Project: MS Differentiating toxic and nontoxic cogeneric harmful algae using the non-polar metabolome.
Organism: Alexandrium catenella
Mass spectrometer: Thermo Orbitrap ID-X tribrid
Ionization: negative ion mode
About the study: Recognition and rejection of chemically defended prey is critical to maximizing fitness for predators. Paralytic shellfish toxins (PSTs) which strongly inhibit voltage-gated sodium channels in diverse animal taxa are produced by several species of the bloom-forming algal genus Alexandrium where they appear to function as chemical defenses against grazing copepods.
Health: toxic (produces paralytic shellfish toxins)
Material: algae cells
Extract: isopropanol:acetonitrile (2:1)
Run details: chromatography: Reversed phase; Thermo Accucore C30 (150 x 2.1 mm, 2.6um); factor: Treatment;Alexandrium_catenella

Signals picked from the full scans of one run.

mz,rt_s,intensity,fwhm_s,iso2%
293.140,80,9.0e4,9,-
1229.633,81,9.2e4,3,-
239.068,82,1.7e5,9,-
672.114,82,1.7e5,7,-
670.117,82,1.3e5,10,-
547.260,82,7.4e4,9,-
610.286,82,7.9e4,8,-
373.202,83,1.0e5,9,-
699.194,83,9.9e4,5,-
493.227,84,1.1e5,6,-
293.213,84,7.6e4,7,-
407.153,84,1.4e5,7,-
833.403,84,1.4e5,8,-
1055.536,84,8.6e4,7,-
1019.559,84,8.1e4,7,-
652.297,85,8.7e4,9,-
634.140,85,7.2e4,6,-
525.327,85,7.0e4,11,-
645.343,85,2.9e5,9,15
823.458,85,1.4e5,5,-
623.256,85,1.2e5,8,-
787.428,85,9.1e4,6,-
273.187,85,7.7e4,7,-
1065.565,86,3.1e5,7,26
805.326,86,1.2e5,9,-
819.457,86,9.9e4,4,-
1016.617,87,1.3e5,8,-
667.264,87,1.0e5,8,-
627.211,87,9.9e4,8,-
1087.684,87,7.1e4,9,-
1051.707,88,2.9e5,5,26
365.269,88,1.2e5,9,-
558.327,88,8.0e4,9,-
321.814,88,7.7e4,2,-
197.808,88,3.0e5,4,-
323.168,88,1.8e5,12,-
199.805,88,1.8e5,4,-
279.164,88,1.1e5,9,-
635.214,88,8.8e4,6,-
469.030,89,1.0e5,27,-
623.742,89,8.4e4,8,-
464.220,89,2.5e5,5,-
568.963,89,9.1e4,6,-
313.173,89,7.7e4,10,-
735.336,90,7.1e4,8,-
379.156,90,1.4e5,10,-
233.155,90,1.4e5,7,-
623.344,90,1.0e5,7,-
1011.536,90,9.8e4,7,-
353.233,90,9.8e4,3,-
813.353,90,9.6e4,8,-
315.254,90,8.6e4,9,-
636.291,90,8.1e4,8,-
580.349,91,3.9e5,8,-
547.269,91,3.0e5,8,38
688.425,91,1.6e5,6,-
705.585,91,9.2e4,3,-
1206.702,91,8.2e4,4,-
703.587,91,7.5e4,2,-
536.233,92,1.5e5,6,-
643.289,92,1.4e5,6,-
574.286,92,1.1e5,7,-
751.406,92,9.1e4,31,-
697.048,92,7.3e4,12,-
671.274,92,3.9e5,6,-
823.467,92,3.5e5,7,15
1055.045,92,2.3e5,4,-
556.348,92,1.4e5,8,-
1025.479,92,1.2e5,6,-
511.292,92,1.0e5,7,-
480.215,92,7.2e4,13,-
671.349,93,3.8e5,8,-
422.255,93,2.6e5,7,-
1018.632,93,2.0e5,6,-
412.226,93,1.1e5,5,-
620.313,93,9.5e4,8,-
405.228,93,8.8e4,7,-
490.243,93,3.1e5,6,-
872.535,93,1.7e5,6,-
291.161,93,1.5e5,7,-
1053.046,93,1.4e5,4,-
1003.087,94,1.2e5,5,-
920.003,94,1.0e5,5,-
376.249,94,9.8e4,7,-
918.005,94,7.5e4,4,-
574.320,94,2.6e5,8,-
1004.081,95,3.5e5,6,55
241.011,95,8.6e4,6,-
1002.083,95,2.8e5,6,-
496.306,95,2.3e5,8,-
1000.085,95,8.1e4,6,-
1067.701,96,2.8e5,7,21
343.227,96,2.7e5,8,-
580.271,96,1.1e5,4,-
194.989,96,1.0e5,11,-
575.324,96,9.3e4,8,-
613.028,96,7.9e4,19,-
537.018,96,7.7e4,29,-
209.004,96,7.0e4,17,-
353.200,97,3.1e5,8,-
479.212,97,2.0e5,6,-
341.004,97,1.4e5,7,-
391.001,97,1.2e5,42,-
1102.115,97,1.0e5,4,109
1106.111,97,8.1e4,7,-
477.271,98,7.9e4,7,-
1100.714,98,9.8e4,5,-
1051.707,99,1.6e5,6,-
466.295,99,4.3e5,7,33
249.150,99,9.8e4,8,-
747.045,99,7.6e4,36,-
421.227,100,3.9e5,10,-
534.283,100,1.8e5,8,28
337.184,100,1.0e5,13,-
721.348,100,8.3e4,9,-
619.019,100,7.6e4,33,-
709.288,100,7.3e4,9,-
585.099,100,7.1e4,5,-
365.004,100,7.0e4,18,-
566.354,100,1.7e5,8,-
771.381,100,1.4e5,8,-
736.323,100,1.3e5,9,-
1236.723,100,1.2e5,8,-
422.268,101,9.4e4,6,-
618.960,102,1.7e5,8,-
397.227,102,1.4e5,8,-
365.248,102,4.3e5,4,-
501.287,102,1.6e5,6,-
612.329,102,1.1e5,6,-
675.045,102,7.7e4,17,-
411.254,102,7.6e4,5,-
419.051,102,7.2e4,6,-
1729.099,103,3.2e5,4,56
1235.720,103,1.7e5,8,-
397.238,103,1.4e5,7,-
788.975,103,1.2e5,5,-
1157.704,103,1.0e5,4,-
413.270,103,3.2e5,6,-
1144.680,103,2.8e5,6,27
720.344,103,1.8e5,10,-
1447.919,103,1.5e5,6,48
441.253,103,1.1e5,4,-
355.228,103,8.1e4,4,-
611.032,104,8.9e4,19,-
381.264,104,8.8e4,7,-
475.263,104,7.6e4,7,-
320.998,104,7.2e4,12,-
357.207,104,1.7e5,4,-
173.436,104,1.1e5,3,-
597.018,104,9.0e4,17,-
418.996,104,7.8e4,13,-
501.036,104,7.5e4,6,-
537.308,104,7.3e4,7,-
711.267,105,4.0e5,7,12
651.300,105,3.0e5,7,-
562.253,105,1.4e5,2,-
294.183,105,1.4e5,2,-
173.435,105,1.3e5,24,-
387.026,105,1.1e5,3,-
954.538,105,1.0e5,4,-
337.029,105,9.6e4,16,-
585.294,105,9.5e4,6,-
440.998,105,8.1e4,24,-
742.340,105,7.8e4,5,-
651.376,105,7.7e4,6,-
599.336,105,7.3e4,9,-
234.150,105,3.7e5,4,-
559.312,105,1.0e5,6,-
351.008,105,8.9e4,16,-
417.017,105,7.1e4,19,-
863.499,105,7.0e4,5,-
297.244,106,4.3e5,5,-
577.301,106,3.9e5,6,-
505.011,106,8.7e4,33,-
573.283,106,8.5e4,9,-
701.023,106,7.9e4,33,-
250.145,107,2.5e5,6,-
308.998,107,1.1e5,18,-
353.215,107,8.4e4,5,-
691.349,107,3.2e5,14,-
447.221,107,7.3e4,3,-
805.326,108,1.8e5,7,-
393.172,108,1.5e5,7,-
1053.510,108,1.3e5,14,-
197.808,108,1.2e5,3,-
195.811,108,1.1e5,3,-
577.284,108,9.7e4,4,-
1021.502,108,7.2e4,22,-
520.350,108,8.2e4,6,-
656.401,109,2.0e5,7,-
692.352,109,1.2e5,11,-
200.859,109,1.0e5,10,-
172.830,109,1.0e5,5,-
519.027,109,9.2e4,43,-
212.911,109,8.0e4,11,-
368.999,109,7.9e4,16,-
741.260,109,7.4e4,6,-
731.365,109,7.0e4,7,-
481.258,109,1.5e5,7,-
383.259,110,1.5e5,7,-
